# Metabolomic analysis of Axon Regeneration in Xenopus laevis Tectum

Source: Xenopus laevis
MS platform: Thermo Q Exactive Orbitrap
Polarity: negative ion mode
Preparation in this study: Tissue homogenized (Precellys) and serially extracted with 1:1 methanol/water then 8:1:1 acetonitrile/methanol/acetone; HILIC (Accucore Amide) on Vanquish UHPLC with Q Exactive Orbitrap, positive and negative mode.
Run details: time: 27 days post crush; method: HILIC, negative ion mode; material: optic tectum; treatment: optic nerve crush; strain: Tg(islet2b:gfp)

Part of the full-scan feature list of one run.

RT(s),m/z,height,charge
346,152.9378,1.8e4,-
346,252.0992,1.8e4,-
346,210.0980,1.8e4,-
346,87.0075,1.8e4,-
346,296.8908,1.7e4,-
346,285.0363,1.7e4,-
346,272.9319,1.6e4,-
346,87.7204,1.6e4,-
346,184.0723,1.6e4,-
346,213.0709,1.5e4,-
346,262.9763,1.5e4,-
346,293.0896,1.5e4,-
346,242.9436,1.4e4,-
346,263.9576,1.2e4,-
346,157.0111,1.2e4,-
346,183.9197,1.2e4,-
346,227.7934,1.1e4,-
346,294.9824,1.0e4,-
346,247.8903,1.0e4,-
346,176.8168,1.0e4,-
346,308.9166,9.3e3,-
346,260.9165,8.3e3,-
346,196.0223,7.9e3,-
346,183.8977,6.9e3,-
346,284.0384,6.6e3,-
346,246.8741,6.6e3,-
347,87.7217,1.7e4,-
347,720.2382,1.6e4,-
347,789.4668,1.5e4,-
347,991.9201,1.4e4,-
347,152.9948,8.1e3,-
350,172.9572,1.3e4,-
354,186.1031,4.6e4,-
355,105.0182,5.6e4,-
355,219.0966,2.8e4,-
355,173.0844,2.0e4,1
356,144.9225,2.2e4,-
357,180.9724,1.5e5,-
357,123.9010,7.8e4,-
357,138.8592,4.0e4,-
357,125.8992,3.5e4,-
357,160.8413,3.4e4,-
357,221.8003,2.3e4,-
357,150.9407,1.2e4,-
357,206.0125,1.1e4,-
358,82.9529,4.2e4,-
358,180.8990,3.1e4,-
360,186.1031,3.2e4,-
360,135.9700,1.4e4,-
360,172.0913,7.6e3,-
361,180.9724,4.8e4,-
361,256.0496,3.0e4,-
361,158.9902,2.0e4,-
361,223.7984,1.9e4,-
361,157.8716,1.9e4,-
362,91.0041,6.9e3,-
366,162.8383,5.3e4,-
367,82.9529,4.8e4,-
367,84.9499,1.3e4,-
368,190.9279,4.2e4,-
368,128.9586,1.7e4,-
371,134.8646,2.3e5,-
371,134.8648,1.4e5,-
372,190.9279,6.1e4,-
372,172.8672,2.4e4,-
372,204.9437,1.4e4,-
372,158.9902,1.3e4,-
372,158.8459,9.2e3,-
372,104.9527,6.5e3,-
372,264.9346,6.4e3,-
373,160.8412,6.4e4,-
373,196.0722,9.7e3,1
374,134.8650,1.1e5,-
376,132.8668,2.7e5,-
376,160.8412,1.4e5,-
376,180.9724,8.7e4,-
376,248.9605,4.3e4,-
376,164.8353,4.2e4,-
376,170.8701,3.9e4,-
376,258.9160,2.4e4,-
376,170.9435,2.2e4,-
376,238.9316,1.8e4,-
376,316.9481,1.5e4,-
376,326.9036,1.2e4,-
376,248.8871,1.1e4,-
376,127.0002,9.6e3,-
376,129.9747,9.4e3,-
376,196.9465,8.6e3,-
376,126.8800,7.2e3,-
376,172.9406,7.1e3,-
376,174.9554,6.9e3,-
376,384.9358,6.5e3,-
377,102.9556,2.9e4,-
382,102.9556,2.8e4,-
382,82.9706,2.1e4,-
382,170.9435,8.0e3,-
382,92.9268,6.8e3,-
383,105.0182,1.4e4,-
383,170.8701,1.2e4,-
384,134.8644,2.3e4,-
388,160.8412,9.2e4,1
388,180.9724,4.4e4,-
388,190.9279,3.8e4,-
388,132.8668,3.3e4,-
388,164.8353,2.8e4,-
388,248.9605,2.2e4,-
388,134.8644,1.5e4,-
388,180.8990,1.5e4,-
388,258.9160,1.4e4,-
388,172.8672,1.4e4,-
388,196.0723,1.2e4,-
388,204.9437,9.2e3,-
388,316.9481,8.6e3,-
388,238.9316,7.7e3,-
388,326.9036,7.4e3,-
388,248.8871,6.9e3,-
388,146.9377,6.9e3,-
395,134.8650,7.3e3,-
396,160.8412,9.6e4,-
396,180.9724,7.7e4,-
396,172.0873,6.3e4,-
396,80.9736,5.5e4,-
396,248.9605,3.6e4,-
396,102.9556,3.0e4,-
396,164.8353,2.7e4,-
396,170.8701,2.3e4,-
396,170.9435,2.1e4,-
396,82.9706,2.0e4,-
396,238.9315,1.7e4,-
396,196.0722,1.7e4,-
396,172.8671,1.4e4,-
396,128.9585,1.3e4,-
396,180.8990,1.3e4,-
396,258.9160,1.2e4,-
396,104.9527,1.2e4,-
396,316.9480,1.2e4,-
396,92.0058,1.1e4,-
396,113.9878,9.4e3,-
396,172.9406,7.6e3,-
396,248.8871,7.4e3,-
396,218.0932,6.8e3,-
396,127.0002,6.6e3,-
396,129.9747,6.4e3,-
403,160.8413,6.8e4,-
403,162.8383,5.9e4,-
403,180.9724,5.5e4,-
403,80.9736,4.5e4,-
403,248.9606,2.4e4,-
403,190.9280,2.2e4,-
403,170.9435,1.5e4,-
403,170.8701,1.4e4,-
403,92.0058,1.0e4,-
403,238.9316,1.0e4,-
403,104.9527,1.0e4,-
403,82.9529,9.8e3,-
403,172.8672,8.9e3,-
403,180.8990,8.5e3,-
408,80.9736,4.1e4,-
408,105.0181,9.0e3,-
409,102.9556,3.0e4,-
409,82.9529,9.6e3,-
410,112.9845,2.1e5,-
410,160.8412,4.7e4,-
410,180.9724,4.4e4,-
410,162.8383,4.3e4,-
410,172.0873,3.0e4,-
410,82.9706,2.5e4,-
410,248.9605,1.7e4,-
410,164.8353,1.5e4,-
410,190.9279,1.3e4,-
410,170.9435,1.3e4,-
410,104.9527,1.1e4,-
410,128.9585,9.2e3,-
410,170.8701,9.1e3,-
410,238.9315,8.2e3,-
410,172.8672,6.9e3,-
410,258.9161,6.5e3,-
415,80.9736,2.3e4,-
415,82.9706,8.2e3,-
416,112.9845,1.9e5,1
416,160.8412,1.2e5,-
416,162.8383,1.2e5,-
416,180.9724,4.5e4,-
416,172.0873,4.0e4,-
416,164.8354,3.8e4,-
416,190.9279,2.9e4,-
416,170.8701,2.4e4,-
416,248.9605,2.3e4,-
416,208.0643,1.6e4,-
416,172.8672,1.3e4,-
416,134.8639,1.3e4,-
416,170.9435,1.2e4,-
416,128.9585,1.2e4,-
416,180.8990,1.2e4,-
416,258.9160,1.1e4,-
416,238.9316,1.0e4,-
416,316.9481,7.1e3,-
416,134.8651,6.5e3,-
416,210.0614,6.5e3,-
427,160.8412,1.5e5,-
427,162.8383,1.5e5,1
427,180.9724,6.9e4,-
427,172.0873,5.7e4,-
427,248.9605,3.5e4,-
427,190.9279,3.1e4,-
427,170.8701,2.6e4,-
427,208.0643,2.3e4,1
427,170.9435,1.9e4,-
427,172.8672,1.6e4,-
427,316.9481,1.6e4,-
427,238.9316,1.4e4,-
427,180.8990,1.3e4,-
427,102.9556,1.3e4,-
427,258.9160,1.1e4,-
427,158.8458,8.6e3,-
427,174.9554,8.1e3,-
427,129.9747,7.5e3,-
427,105.0181,7.1e3,-
427,248.8871,6.9e3,-
427,172.9406,6.9e3,-
427,127.0002,6.6e3,-
427,146.9377,6.5e3,-
430,134.8638,1.1e4,-
433,180.9724,2.7e4,-
433,82.9706,1.8e4,-
433,92.0058,1.0e4,-
433,105.0181,8.5e3,-
434,134.8639,8.8e3,-
438,112.9845,1.2e5,-
438,160.8412,8.1e4,-
438,162.8383,7.7e4,-
438,190.9279,1.7e4,-
438,170.8701,1.3e4,-
443,160.8413,8.9e4,-
443,162.8383,8.4e4,-
443,164.8354,2.5e4,-
443,170.8701,1.6e4,-
443,132.8668,1.6e4,-
443,208.0643,1.3e4,-
443,172.8672,8.8e3,-
443,180.8990,8.4e3,-
443,170.9435,7.7e3,-
443,258.9160,7.5e3,-
444,80.9736,5.2e4,-
444,180.9724,2.9e4,-
444,102.9556,2.5e4,-
444,92.0058,1.2e4,-
444,128.9585,8.3e3,-
446,82.9707,6.8e3,-
448,160.8412,6.6e4,-
448,164.8353,2.0e4,-
453,160.8412,5.3e4,-
453,162.8382,4.9e4,-
453,132.8668,8.8e3,-
455,180.9724,2.4e4,-
460,112.9845,2.0e5,-
460,160.8412,1.4e5,-
460,162.8383,1.3e5,-
460,172.0873,4.3e4,-
460,180.9724,4.0e4,-
460,190.9279,2.1e4,-
460,132.8668,2.1e4,-
460,248.9605,1.9e4,-
460,170.9435,1.2e4,-
460,128.9585,9.9e3,-
460,174.9554,7.3e3,-
460,316.9481,6.4e3,-
463,80.9735,1.9e4,-
466,112.9845,2.4e5,-
466,80.9736,5.2e4,-
466,180.9724,4.5e4,-
466,102.9556,2.2e4,-
466,248.9606,2.2e4,-
466,82.9707,2.0e4,-
466,170.9435,1.5e4,-
466,134.8639,1.3e4,-
466,105.0182,1.1e4,-
466,238.9316,8.6e3,-
466,174.9554,7.1e3,-
466,218.0932,6.6e3,-
468,91.0024,9.1e4,1
470,160.8412,1.3e5,-
470,102.9556,3.4e4,-
470,82.9707,2.7e4,-
473,112.9845,2.8e5,1
473,162.8383,2.7e5,-
473,164.8354,9.1e4,-
473,172.0873,7.0e4,1
473,190.9280,5.9e4,-
473,180.9725,4.8e4,-
473,170.8701,4.3e4,-
473,132.8669,3.8e4,-
473,208.0643,3.2e4,-
473,172.8672,3.1e4,-
473,180.8990,2.4e4,-
473,258.9161,2.0e4,-
473,146.9377,1.1e4,-
473,210.0614,9.6e3,-
473,316.9481,9.5e3,-
473,204.9437,9.3e3,-
473,248.8871,9.2e3,-
473,182.8961,6.5e3,-
479,160.8412,1.3e4,-
482,162.8382,3.9e4,-
483,160.8413,2.1e5,-
483,164.8354,6.1e4,-
483,172.0873,5.5e4,-
483,180.9724,4.5e4,-
483,80.9736,3.1e4,-
483,208.0644,2.5e4,-
483,248.9605,2.3e4,-
483,170.8701,1.8e4,-
483,158.8459,1.3e4,-
483,128.9585,1.2e4,-
483,170.9435,1.1e4,-
483,105.0182,1.1e4,-
483,172.8672,1.1e4,-
483,238.9316,9.8e3,-
483,92.0058,9.5e3,-
483,164.9468,9.1e3,-
483,180.8990,8.6e3,-
483,316.9481,8.1e3,-
483,258.9161,7.8e3,-
483,210.0614,7.7e3,-
483,174.9554,7.6e3,-
483,104.9527,7.2e3,-
485,180.9724,9.1e3,-
491,112.9845,1.2e5,-
491,82.9706,1.9e4,-
491,190.9279,1.5e4,-
491,208.0643,1.5e4,-
491,92.0058,1.3e4,-
491,82.9529,8.9e3,-
494,160.8413,1.2e5,-
494,162.8383,1.1e5,-
494,164.8354,3.4e4,-
494,172.0873,2.2e4,-
494,132.8668,1.3e4,-
494,170.8701,1.3e4,-
494,134.8639,8.0e3,-
494,172.8672,7.3e3,-
494,180.8990,6.6e3,-
495,112.9845,1.1e5,-
495,170.9436,6.7e3,-
501,160.8412,8.8e4,-
501,162.8383,7.7e4,-
501,180.9724,2.5e4,-
501,248.9605,1.7e4,-
503,80.9736,3.2e4,-
503,190.9279,1.6e4,-
503,170.8701,1.0e4,-
503,180.8990,7.6e3,-
505,172.8672,7.5e3,-
508,160.8413,9.2e4,1
508,80.9736,6.3e4,-
508,164.8354,2.8e4,-
508,102.9557,2.4e4,-
508,82.9707,2.0e4,-
508,208.0643,1.7e4,-
508,105.0182,1.6e4,-
508,92.0058,1.3e4,-
508,170.9435,8.2e3,-
508,104.9527,7.9e3,-
517,82.9707,2.4e4,-
517,208.0644,1.4e4,-
517,172.8672,1.0e4,-
517,82.9529,9.6e3,-
517,132.8667,8.9e3,-
518,160.8413,1.2e5,-
518,162.8383,1.1e5,-
518,172.0873,2.8e4,1
518,180.9724,2.6e4,-
518,190.9280,2.1e4,-
518,248.9606,1.8e4,-
518,170.8701,1.6e4,-
518,180.8991,8.2e3,-
518,134.8639,7.9e3,-
526,112.9845,1.6e5,-
526,160.8412,9.0e4,-
526,172.0873,4.1e4,-
526,164.8353,2.6e4,-
526,208.0643,1.7e4,-
526,248.9605,1.1e4,-
526,170.8701,9.2e3,-
526,170.9435,8.5e3,-
526,174.9554,7.0e3,-
527,80.9736,3.1e4,-
531,162.8382,3.0e4,-
531,80.9736,2.2e4,-
533,112.9845,1.0e5,-
533,105.0182,1.6e4,-
535,132.8669,1.7e4,-
536,160.8413,2.3e5,1
536,190.9279,2.8e4,-
536,180.9724,2.7e4,-
536,158.8459,1.7e4,-
536,258.9160,9.4e3,-
536,204.9437,8.6e3,-
536,174.9554,8.2e3,-
536,134.8651,7.3e3,-
